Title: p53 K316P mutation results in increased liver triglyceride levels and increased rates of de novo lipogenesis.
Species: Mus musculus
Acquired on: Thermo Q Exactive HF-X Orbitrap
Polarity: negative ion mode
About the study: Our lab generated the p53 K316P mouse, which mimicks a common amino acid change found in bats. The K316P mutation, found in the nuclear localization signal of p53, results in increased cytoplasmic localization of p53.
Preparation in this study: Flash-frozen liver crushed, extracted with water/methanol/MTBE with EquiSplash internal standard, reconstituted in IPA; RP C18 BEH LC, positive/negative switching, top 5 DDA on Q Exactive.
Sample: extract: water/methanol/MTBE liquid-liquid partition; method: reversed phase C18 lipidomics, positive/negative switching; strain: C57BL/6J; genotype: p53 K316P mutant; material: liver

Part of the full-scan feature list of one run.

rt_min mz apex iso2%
0.09 218.7425 2.0e5 -
0.12 862.5974 2.9e5 -
0.14 473.0049 5.7e4 -
0.17 234.7614 7.8e4 -
0.22 1075.0760 9.8e4 -
0.24 320.8868 6.5e4 -
0.26 1228.8322 8.6e4 -
0.28 863.5064 1.9e5 -
0.28 861.6021 9.1e4 -
0.28 1185.8332 7.6e4 -
0.32 232.7638 3.4e5 -
0.32 235.9261 2.0e5 -
0.32 205.8393 1.3e5 -
0.32 249.9782 8.4e4 -
0.34 336.8593 9.4e4 -
0.34 229.0719 6.6e4 -
0.36 430.9952 4.7e4 -
0.38 331.0221 1.0e5 -
0.40 862.5879 2.4e5 -
0.40 304.9835 6.6e4 -
0.40 307.8563 6.6e4 -
0.42 228.9452 6.4e4 -
0.42 314.9879 6.1e4 -
0.44 242.9868 6.5e4 -
0.44 268.9855 5.8e4 -
0.45 435.0233 1.1e5 -
0.45 440.9993 7.5e4 -
0.47 863.5257 2.8e5 -
0.47 218.7367 2.1e5 -
0.47 356.9979 6.0e4 -
0.49 267.1441 7.7e4 -
0.49 1466.9703 7.3e4 -
0.50 1566.9671 1.2e5 -
0.50 683.0458 6.0e4 -
0.50 320.8870 5.4e4 -
0.52 863.6281 8.1e4 -
0.53 284.0203 6.9e4 -
0.55 258.0205 9.8e4 -
0.57 300.9917 7.9e4 -
0.57 382.9950 6.6e4 -
